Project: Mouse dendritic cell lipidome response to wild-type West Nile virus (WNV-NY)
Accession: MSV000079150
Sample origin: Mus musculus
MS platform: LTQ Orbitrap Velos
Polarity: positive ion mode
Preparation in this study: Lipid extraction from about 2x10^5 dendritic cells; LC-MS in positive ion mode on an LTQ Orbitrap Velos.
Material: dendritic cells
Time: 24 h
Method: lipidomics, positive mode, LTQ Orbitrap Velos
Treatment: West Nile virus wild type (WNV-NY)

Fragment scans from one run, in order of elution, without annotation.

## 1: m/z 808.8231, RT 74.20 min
423.5011 | 100%; 479.5406 | 57%; 507.5735 | 54%; 535.5571 | 53%; 395.4071 | 52%; 537.5029 | 45%; 451.4790 | 44%; 790.8846 | 43%; 367.3566 | 33%; 791.8081 | 32%; 339.4091 | 29%; 311.3093 | 23%; 549.5797 | 22%; 563.7266 | 22%; 521.6351 | 19%; 493.5074 | 16%; 409.4615 | 13%; 509.5900 | 11%; 353.3113 | 11%; 325.3951 | 10%; 523.5790 | 10%; 551.5458 | 10%; 437.5163 | 9%; 381.4461 | 7%; 465.5100 | 6%; 536.6356 | 6%; 565.5089 | 6%; 773.7917 | 4%; 297.2125 | 4%; 766.5695 | 3%

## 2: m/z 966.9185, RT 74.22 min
948.8950 | 100%; 949.8824 | 54%; 469.4400 | 42%; 735.8826 | 40%; 910.9480 | 37%; 665.7389 | 37%; 535.7669 | 33%; 497.5850 | 30%; 923.1989 | 30%; 679.6869 | 28%; 553.6699 | 26%; 423.4966 | 25%; 507.6149 | 24%; 721.9421 | 23%; 805.8861 | 21%; 644.8607 | 20%; 821.0227 | 20%; 651.6360 | 19%; 311.2100 | 19%; 783.0321 | 19%; 894.8829 | 18%; 693.8885 | 18%; 521.6527 | 17%; 875.9763 | 17%; 437.0101 | 17%; 690.7150 | 16%; 683.8894 | 16%; 489.0135 | 15%; 827.0774 | 14%; 847.9921 | 14%; 795.7794 | 14%; 909.0361 | 14%; 950.9637 | 13%; 682.9735 | 13%; 465.5468 | 13%; 777.9303 | 12%

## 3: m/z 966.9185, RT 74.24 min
949.0671 | 100%; 949.9438 | 71%; 735.6077 | 44%; 665.7548 | 43%; 910.8573 | 37%; 777.7621 | 36%; 553.6490 | 31%; 535.5905 | 30%; 791.7041 | 30%; 609.6324 | 25%; 311.2665 | 23%; 497.4167 | 23%; 819.8802 | 22%; 684.5393 | 19%; 507.5498 | 18%; 764.3098 | 17%; 721.6180 | 17%; 637.5493 | 17%; 849.0231 | 16%; 918.7771 | 15%; 695.1671 | 15%; 712.5654 | 14%; 923.0498 | 14%; 937.3082 | 14%; 938.3950 | 14%; 423.4297 | 13%; 315.3215 | 12%; 635.8005 | 12%; 666.6948 | 12%; 805.9209 | 11%; 932.1432 | 11%; 911.5499 | 11%; 806.6475 | 10%; 702.8013 | 10%; 257.2428 | 10%; 760.7218 | 9%

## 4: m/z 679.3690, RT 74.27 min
661.6360 | 100%; 662.6090 | 75%; 623.5305 | 28%; 661.0302 | 27%; 423.4331 | 19%; 617.9506 | 17%; 619.5192 | 17%; 653.4880 | 15%; 621.5132 | 15%; 451.4111 | 12%; 553.6310 | 11%; 341.3415 | 11%; 191.1637 | 9%; 194.9794 | 9%; 531.0250 | 9%; 583.9381 | 9%; 507.5618 | 8%; 593.8276 | 7%; 502.5730 | 7%; 574.6653 | 7%; 591.7572 | 6%; 311.2980 | 6%; 381.4421 | 6%; 536.0551 | 6%; 581.6442 | 6%; 541.6714 | 6%; 493.5793 | 6%; 223.1682 | 5%; 510.8686 | 5%; 440.8494 | 5%; 607.5872 | 5%; 562.6863 | 5%; 609.0022 | 5%; 522.6151 | 5%; 489.2679 | 5%; 566.6237 | 5%

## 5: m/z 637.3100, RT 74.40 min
581.2473 | 100%; 637.3093 | 38%; 525.1839 | 18%; 393.0894 | 6%

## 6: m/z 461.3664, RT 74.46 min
289.1888 | 100%; 303.2224 | 83%; 141.0930 | 77%; 307.2390 | 53%; 99.1225 | 48%; 155.1537 | 39%; 321.3240 | 37%; 443.4512 | 24%; 302.3041 | 14%; 149.1295 | 9%; 401.4745 | 6%; 288.0281 | 6%; 444.4794 | 5%; 113.1485 | 5%; 425.2393 | 5%; 167.1263 | 4%; 438.3840 | 4%; 418.8654 | 3%; 301.2637 | 3%

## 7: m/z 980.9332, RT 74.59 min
963.3173 | 100%; 479.5679 | 53%; 964.0161 | 49%; 535.7450 | 42%; 777.9531 | 35%; 653.6531 | 31%; 681.6357 | 30%; 511.4892 | 29%; 791.8988 | 23%; 507.5353 | 20%; 921.0848 | 20%; 721.6964 | 20%; 679.5430 | 17%; 521.5936 | 17%; 749.5437 | 16%; 632.8351 | 14%; 922.1222 | 14%; 297.2214 | 14%; 882.7753 | 12%; 693.7593 | 10%; 367.3447 | 10%; 964.6316 | 10%; 706.7316 | 10%; 818.8866 | 9%; 631.7872 | 9%; 735.6997 | 9%; 678.5969 | 9%; 861.6482 | 9%; 477.0475 | 9%; 455.7067 | 8%; 539.6568 | 8%; 605.6556 | 8%; 451.2579 | 8%; 595.6017 | 8%; 661.8834 | 8%; 626.6451 | 8%

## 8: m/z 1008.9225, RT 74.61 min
595.6965 | 100%; 623.4803 | 98%; 451.4304 | 76%; 777.8245 | 67%; 791.7534 | 65%; 875.9492 | 65%; 990.9301 | 64%; 833.9314 | 62%; 507.5849 | 59%; 493.5387 | 52%; 763.8414 | 48%; 861.8147 | 48%; 819.8889 | 46%; 805.8419 | 45%; 890.0751 | 44%; 609.5225 | 42%; 423.5034 | 41%; 581.6930 | 40%; 679.7051 | 37%; 567.6189 | 37%; 749.8301 | 35%; 735.9150 | 35%; 847.9686 | 29%; 595.0028 | 28%; 946.0673 | 27%; 651.6609 | 23%; 721.9586 | 20%; 992.0856 | 19%; 757.3871 | 18%; 465.5594 | 18%; 353.3907 | 17%; 563.5657 | 17%; 283.3191 | 16%; 620.7740 | 16%; 637.7341 | 15%; 920.8080 | 15%

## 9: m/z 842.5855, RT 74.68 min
824.9615 | 100%; 824.0088 | 81%; 578.7624 | 41%; 825.8492 | 38%; 782.9968 | 23%; 769.6731 | 19%; 785.9017 | 18%; 781.7594 | 16%; 457.5001 | 15%; 669.6270 | 14%; 795.7881 | 13%; 806.7721 | 13%; 563.7946 | 12%; 475.4528 | 12%; 446.4861 | 11%; 395.4884 | 11%; 768.3596 | 11%; 800.7213 | 11%; 573.6144 | 11%; 784.8025 | 10%; 555.7024 | 10%; 527.4084 | 9%; 557.6307 | 8%; 439.1843 | 8%; 184.1619 | 8%; 487.5877 | 8%; 576.5541 | 8%; 713.9615 | 8%; 767.0284 | 7%; 373.2349 | 7%; 799.5280 | 7%; 813.8898 | 7%; 755.4669 | 7%; 681.0684 | 7%; 432.1972 | 6%; 445.4090 | 6%

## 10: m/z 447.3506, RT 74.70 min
289.0699 | 100%; 141.0474 | 72%; 307.1850 | 42%; 85.0937 | 27%; 99.1130 | 19%; 149.0235 | 6%

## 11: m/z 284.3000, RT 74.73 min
267.2843 | 100%; 249.2222 | 52%; 266.2321 | 35%; 158.1722 | 12%; 248.2490 | 11%; 200.2323 | 4%; 172.1960 | 4%; 157.1160 | 3%

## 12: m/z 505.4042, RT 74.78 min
488.3699 | 100%; 487.4898 | 93%; 469.4512 | 12%; 446.3081 | 10%; 433.5280 | 10%; 478.4628 | 9%; 449.4460 | 8%; 459.4535 | 8%; 431.4366 | 6%; 416.8468 | 6%; 445.4691 | 5%; 309.1309 | 5%; 283.2468 | 5%; 463.4718 | 5%; 211.1654 | 4%; 477.5571 | 4%; 461.7180 | 4%; 489.3115 | 4%; 417.4953 | 4%; 267.2756 | 3%; 323.1691 | 3%; 193.2255 | 3%; 239.2688 | 3%; 414.2844 | 3%; 253.0675 | 3%; 213.2139 | 3%; 496.8219 | 3%

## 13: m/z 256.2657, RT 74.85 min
238.2452 | 100%; 196.1343 | 45%; 180.0605 | 42%; 224.2567 | 41%; 239.1432 | 38%; 220.2542 | 34%; 228.2841 | 27%; 102.1046 | 27%; 144.1756 | 17%; 142.1726 | 12%; 186.1787 | 11%; 153.0793 | 10%; 126.1172 | 10%; 95.1217 | 8%; 200.0075 | 8%; 193.1683 | 6%; 99.1222 | 6%; 168.1734 | 5%; 194.0134 | 5%; 212.0258 | 5%; 213.2120 | 5%; 210.1099 | 4%; 209.2620 | 4%; 196.8257 | 4%; 130.1681 | 4%; 222.1464 | 4%; 138.0240 | 3%; 188.1927 | 3%; 167.0047 | 3%; 108.1018 | 3%

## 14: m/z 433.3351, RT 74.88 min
289.1404 | 100%; 275.1067 | 65%; 141.0988 | 54%; 127.0865 | 44%; 320.9463 | 31%; 415.4292 | 26%; 377.1677 | 21%; 293.2560 | 18%; 307.2764 | 17%; 322.9927 | 16%; 148.9870 | 16%; 416.3658 | 13%; 99.0506 | 11%; 273.9625 | 5%; 335.2369 | 4%

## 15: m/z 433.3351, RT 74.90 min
275.0682 | 100%; 289.1133 | 95%; 127.0551 | 73%; 141.0518 | 64%; 377.1213 | 42%; 293.1911 | 30%; 415.4260 | 28%; 320.9320 | 27%; 307.1550 | 24%; 148.9564 | 22%; 416.3275 | 18%; 99.0579 | 18%; 323.0056 | 12%; 397.3730 | 8%; 210.9805 | 6%; 322.3284 | 5%; 318.8766 | 4%; 245.0747 | 4%; 361.3367 | 4%; 324.2319 | 3%; 83.1061 | 3%

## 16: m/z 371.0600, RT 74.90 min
195.0375 | 100%; 116.9689 | 22%; 268.9519 | 9%; 310.9990 | 7%; 329.0096 | 7%

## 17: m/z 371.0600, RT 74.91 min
328.9902 | 100%; 355.0834 | 32%; 259.1674 | 30%; 353.0850 | 22%; 195.0941 | 21%; 295.0340 | 13%; 147.0388 | 11%; 244.2498 | 8%; 260.2345 | 8%; 128.9761 | 7%; 258.2123 | 7%; 241.1870 | 7%; 310.9482 | 7%; 288.2392 | 7%; 204.0700 | 5%; 161.0951 | 5%; 203.1404 | 5%; 216.1688 | 4%; 274.3289 | 4%; 234.2890 | 4%; 135.1444 | 4%; 189.2074 | 4%; 268.8908 | 4%; 162.1375 | 3%; 190.1499 | 3%; 243.2260 | 3%

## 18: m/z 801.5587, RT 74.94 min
219.1005 | 100%; 784.3090 | 40%; 728.2936 | 12%; 203.0885 | 9%; 782.9344 | 8%; 504.2782 | 4%; 560.2664 | 4%

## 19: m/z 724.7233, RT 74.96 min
451.4987 | 100%; 423.4942 | 97%; 311.2782 | 77%; 395.4855 | 60%; 367.4254 | 39%; 707.7025 | 35%; 381.4527 | 26%; 409.5040 | 26%; 353.4204 | 22%; 283.3069 | 22%; 507.7513 | 21%; 255.3230 | 14%; 297.3629 | 12%; 325.3027 | 12%; 706.6864 | 12%; 535.7373 | 9%; 679.5363 | 7%; 605.8119 | 7%; 269.3035 | 7%; 521.6443 | 4%; 227.2856 | 4%; 364.1960 | 4%; 452.4260 | 4%; 453.4983 | 4%; 667.7234 | 3%; 689.7605 | 3%; 666.4364 | 3%; 485.4856 | 3%

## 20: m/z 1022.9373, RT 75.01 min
1005.1498 | 100%; 479.6602 | 90%; 553.5635 | 87%; 451.4705 | 74%; 507.6156 | 74%; 833.8638 | 71%; 763.8531 | 66%; 609.6630 | 59%; 805.9183 | 56%; 777.7963 | 55%; 721.8197 | 53%; 493.4513 | 49%; 749.8459 | 46%; 581.5546 | 46%; 735.7069 | 45%; 637.5992 | 38%; 297.2810 | 33%; 623.8130 | 33%; 875.9402 | 32%; 535.6179 | 31%; 665.7335 | 31%; 567.6959 | 26%; 791.7892 | 24%; 980.1255 | 24%; 707.7996 | 24%; 679.7736 | 23%; 889.9238 | 22%; 525.6050 | 22%; 946.1897 | 20%; 595.4365 | 19%; 903.9508 | 18%; 521.6450 | 18%; 861.8560 | 15%; 409.4067 | 15%; 720.8680 | 15%; 563.5056 | 15%

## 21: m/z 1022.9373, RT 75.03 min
507.6927 | 100%; 1004.9531 | 76%; 451.5258 | 71%; 535.6299 | 68%; 465.5344 | 58%; 609.6521 | 53%; 735.7738 | 51%; 749.9171 | 51%; 581.5474 | 50%; 553.5454 | 48%; 805.9498 | 48%; 493.5770 | 46%; 777.8295 | 45%; 833.8497 | 41%; 819.8470 | 40%; 521.6646 | 40%; 791.8646 | 39%; 679.4404 | 38%; 862.0035 | 34%; 567.8157 | 34%; 283.2997 | 33%; 847.9353 | 31%; 525.4409 | 28%; 637.6547 | 28%; 946.2791 | 27%; 763.7405 | 27%; 721.5667 | 27%; 423.4270 | 26%; 1006.0050 | 24%; 707.6873 | 22%; 904.0114 | 22%; 993.1647 | 22%; 595.5789 | 22%; 693.5273 | 21%; 623.7113 | 21%; 381.3982 | 21%

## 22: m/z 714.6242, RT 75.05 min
450.5106 | 100%; 697.4258 | 27%; 696.4490 | 24%; 686.4338 | 19%; 551.4747 | 16%; 679.6771 | 15%; 455.2901 | 10%; 687.1477 | 9%; 655.7527 | 9%; 441.3078 | 9%; 469.3631 | 8%; 370.1632 | 7%; 435.6618 | 6%; 654.8153 | 6%; 684.7689 | 5%; 637.6299 | 5%; 510.4323 | 5%; 343.2441 | 5%; 574.4140 | 5%; 353.2874 | 5%; 299.2226 | 4%; 584.9238 | 4%; 413.4761 | 4%; 237.1428 | 4%; 433.3701 | 4%; 638.4432 | 4%; 565.6124 | 4%; 683.0084 | 4%; 523.7762 | 4%; 658.7554 | 4%; 271.3239 | 4%; 283.3169 | 3%; 398.3720 | 3%; 672.8884 | 3%; 680.5446 | 3%

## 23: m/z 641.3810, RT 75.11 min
109.1023 | 100%; 95.0865 | 87%; 235.8545 | 65%; 167.1793 | 60%; 159.0734 | 50%; 421.0243 | 49%; 616.4006 | 48%; 220.2201 | 47%; 104.0197 | 46%; 174.8278 | 45%

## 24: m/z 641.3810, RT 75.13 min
623.3781 | 100%; 194.9762 | 79%; 624.4606 | 44%; 599.5066 | 21%; 283.2985 | 18%; 585.5583 | 15%; 255.3225 | 11%; 581.5532 | 11%; 579.6624 | 10%; 625.4642 | 10%; 267.2191 | 9%; 391.2961 | 9%; 529.4575 | 9%; 538.4375 | 7%; 453.2762 | 7%; 219.0047 | 7%; 513.2145 | 7%; 431.4528 | 7%; 321.2232 | 6%; 471.7253 | 6%; 527.6203 | 6%; 558.6561 | 6%; 487.8852 | 6%; 553.5479 | 6%; 339.6657 | 5%; 369.2348 | 5%; 605.4800 | 5%; 494.8596 | 5%; 629.0367 | 5%; 546.3131 | 5%; 470.4017 | 5%; 523.3994 | 5%; 606.2072 | 5%; 332.2593 | 5%; 503.3462 | 4%; 365.3653 | 4%

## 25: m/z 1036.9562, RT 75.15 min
479.5292 | 100%; 623.6061 | 91%; 595.5508 | 81%; 567.6183 | 56%; 847.9301 | 54%; 493.6571 | 53%; 651.6945 | 48%; 777.7865 | 47%; 819.8683 | 44%; 791.8873 | 44%; 861.9524 | 43%; 1018.7391 | 43%; 875.8428 | 41%; 535.6998 | 41%; 833.9135 | 37%; 693.7692 | 37%; 1019.8563 | 33%; 763.8370 | 32%; 665.6862 | 31%; 679.5510 | 27%; 339.3635 | 26%; 805.8666 | 26%; 521.6713 | 25%; 721.8921 | 23%; 1003.8967 | 23%; 367.4137 | 23%; 735.7732 | 21%; 637.5833 | 21%; 609.6686 | 21%; 749.7468 | 19%; 581.6068 | 17%; 480.1309 | 17%; 890.0481 | 17%; 931.8884 | 16%; 911.1328 | 14%; 409.4254 | 13%

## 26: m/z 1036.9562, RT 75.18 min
595.5734 | 100%; 507.5277 | 100%; 1018.9868 | 84%; 567.5049 | 77%; 623.6405 | 72%; 651.6770 | 61%; 805.8446 | 55%; 1019.9061 | 50%; 777.8381 | 48%; 763.7456 | 47%; 637.6226 | 46%; 451.4787 | 45%; 917.8418 | 42%; 423.4471 | 39%; 707.6194 | 38%; 679.6573 | 38%; 847.8905 | 36%; 581.6549 | 35%; 861.8237 | 33%; 834.0302 | 29%; 609.6201 | 27%; 721.7402 | 27%; 819.9016 | 27%; 749.6866 | 27%; 904.0334 | 26%; 493.6954 | 24%; 283.3161 | 24%; 960.1566 | 22%; 693.7469 | 22%; 465.4983 | 22%; 735.6892 | 21%; 535.5696 | 20%; 325.3522 | 20%; 791.9624 | 20%; 381.3792 | 19%; 622.8982 | 16%

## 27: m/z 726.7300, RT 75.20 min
709.6396 | 100%; 509.5927 | 88%; 481.5296 | 85%; 708.7465 | 78%; 508.6782 | 70%; 283.3009 | 62%; 453.4820 | 42%; 699.0502 | 38%; 494.6639 | 38%; 480.3904 | 34%; 537.7001 | 30%; 285.3058 | 27%; 466.5716 | 25%; 260.3127 | 25%; 311.3005 | 25%; 668.8295 | 24%; 255.2717 | 24%; 467.6746 | 22%; 536.5616 | 21%; 684.7400 | 21%; 256.2158 | 20%; 230.2599 | 20%; 667.9261 | 20%; 257.2798 | 19%; 508.0776 | 18%; 503.3528 | 18%; 312.3400 | 18%; 632.3434 | 18%; 535.7735 | 17%; 677.9042 | 17%; 523.6346 | 16%; 562.3593 | 16%; 510.3424 | 16%; 396.1933 | 15%; 600.6940 | 15%; 718.3551 | 15%

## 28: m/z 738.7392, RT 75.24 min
423.4684 | 100%; 353.4381 | 86%; 451.4790 | 71%; 479.5428 | 56%; 325.3461 | 45%; 297.3328 | 38%; 395.4438 | 36%; 367.3369 | 28%; 381.4368 | 28%; 465.4645 | 27%; 409.4692 | 25%; 507.7056 | 25%; 437.4532 | 23%; 339.4077 | 14%; 311.3228 | 14%; 521.5950 | 13%; 720.9098 | 13%; 721.8983 | 9%; 535.6289 | 7%; 269.3194 | 7%; 425.1600 | 4%; 703.8492 | 4%

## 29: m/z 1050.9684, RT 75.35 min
479.5470 | 100%; 609.6523 | 84%; 451.4503 | 83%; 637.6760 | 77%; 665.7671 | 73%; 581.4990 | 61%; 423.3768 | 59%; 507.5923 | 55%; 861.9398 | 55%; 875.8914 | 53%; 493.5380 | 48%; 1033.1597 | 45%; 791.8524 | 44%; 777.8190 | 42%; 735.6448 | 39%; 707.6019 | 39%; 903.8390 | 37%; 749.8286 | 35%; 395.4778 | 33%; 918.0608 | 32%; 721.6370 | 32%; 847.8695 | 31%; 693.6306 | 31%; 763.8104 | 30%; 889.8424 | 29%; 833.8448 | 26%; 623.8444 | 24%; 819.9540 | 23%; 325.2940 | 21%; 679.7755 | 21%; 339.3400 | 20%; 917.1686 | 18%; 521.7108 | 16%; 994.8712 | 14%; 595.5731 | 14%; 938.9307 | 12%

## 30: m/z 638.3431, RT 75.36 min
582.2502 | 100%; 526.1866 | 24%; 581.2471 | 12%; 393.0892 | 10%; 525.1855 | 9%; 394.0962 | 7%; 338.0292 | 3%

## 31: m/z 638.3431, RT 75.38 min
582.2810 | 100%; 621.3994 | 32%; 581.2614 | 15%; 620.7831 | 6%; 526.2427 | 3%; 583.3904 | 3%

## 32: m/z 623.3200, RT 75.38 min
623.3219 | 100%; 434.1606 | 23%; 433.1581 | 15%; 435.1632 | 11%; 117.0110 | 3%; 244.9990 | 3%; 147.1181 | 3%; 417.1611 | 2%; 361.1000 | 2%; 377.0961 | 2%; 296.1141 | 1%; 378.0967 | 1%; 295.1091 | 1%; 148.1220 | 1%; 352.1819 | 1%; 246.0031 | 1%; 216.1482 | 1%; 353.1877 | 1%; 582.3914 | 1%; 584.7850 | 1%; 151.0418 | 1%; 188.1029 | 1%; 164.0638 | 1%; 464.4588 | 1%; 108.9310 | 1%; 169.0128 | 1%; 160.8385 | 1%; 130.1127 | 1%; 147.0224 | 1%; 531.7350 | 1%

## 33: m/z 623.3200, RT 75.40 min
417.1999 | 100%; 567.2846 | 72%; 566.1602 | 22%; 511.2697 | 21%; 361.1417 | 18%; 510.3450 | 15%; 434.2365 | 10%; 605.6908 | 9%; 606.7285 | 6%; 336.2114 | 5%; 433.2130 | 5%; 337.2520 | 5%; 272.2803 | 5%; 353.3544 | 4%

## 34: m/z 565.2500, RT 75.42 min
281.2705 | 100%; 309.3242 | 98%; 509.2059 | 66%; 327.3149 | 37%; 547.4876 | 28%; 299.2780 | 28%; 282.2535 | 20%; 310.2800 | 15%; 335.1212 | 9%; 271.1630 | 9%; 279.1063 | 6%; 548.5526 | 5%; 241.2026 | 5%; 510.6629 | 5%; 509.8719 | 3%

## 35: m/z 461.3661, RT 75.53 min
289.1117 | 100%; 303.2416 | 72%; 141.0591 | 66%; 155.1217 | 40%; 99.0642 | 37%; 307.2286 | 32%; 321.1973 | 30%; 85.1203 | 29%; 443.4917 | 15%; 149.0487 | 9%; 113.1241 | 5%; 167.0117 | 5%; 302.3069 | 5%; 321.9660 | 4%; 433.3110 | 3%; 444.4895 | 3%; 425.2160 | 3%

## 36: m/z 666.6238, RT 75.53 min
621.3146 | 100%; 509.1894 | 35%; 565.2475 | 17%; 335.1765 | 14%; 279.1185 | 10%; 381.3460 | 10%; 176.0443 | 9%; 311.3018 | 9%; 151.1514 | 9%; 545.2365 | 8%; 416.9551 | 8%; 413.1688 | 8%; 274.9014 | 7%; 400.9691 | 7%; 383.7023 | 7%; 99.9964 | 7%

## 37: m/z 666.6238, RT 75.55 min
621.4005 | 100%; 369.4083 | 28%; 649.7339 | 24%; 648.8516 | 12%; 610.4294 | 6%; 631.7952 | 6%; 415.0490 | 5%

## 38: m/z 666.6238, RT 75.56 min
621.3477 | 100%; 649.7707 | 18%; 648.6318 | 17%; 622.4094 | 7%; 610.4935 | 7%; 631.6135 | 4%

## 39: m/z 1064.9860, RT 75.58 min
651.6096 | 100%; 479.5182 | 91%; 623.6206 | 62%; 679.5620 | 53%; 595.5903 | 46%; 805.6891 | 46%; 903.8403 | 44%; 423.4448 | 43%; 889.9333 | 41%; 777.8326 | 37%; 451.5109 | 37%; 763.7776 | 37%; 819.9092 | 37%; 791.7386 | 36%; 833.8607 | 35%; 876.0249 | 34%; 367.3664 | 33%; 1047.2125 | 32%; 665.6572 | 31%; 707.6511 | 31%; 749.8164 | 30%; 721.7468 | 29%; 861.9823 | 26%; 847.8770 | 24%; 735.9381 | 24%; 609.6025 | 23%; 946.1281 | 22%; 918.0386 | 19%; 311.3858 | 18%; 339.3770 | 17%; 693.7788 | 16%; 521.5009 | 15%; 535.6744 | 15%; 508.5171 | 14%; 932.2699 | 13%; 325.3894 | 13%

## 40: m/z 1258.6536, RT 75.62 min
1240.5880 | 100%; 1203.2871 | 87%; 966.2190 | 74%; 804.9884 | 64%; 1180.4240 | 61%; 1198.6190 | 56%; 1199.9498 | 51%; 627.6957 | 49%; 1241.5293 | 48%; 1076.0006 | 46%; 1005.9335 | 45%; 270.1377 | 25%
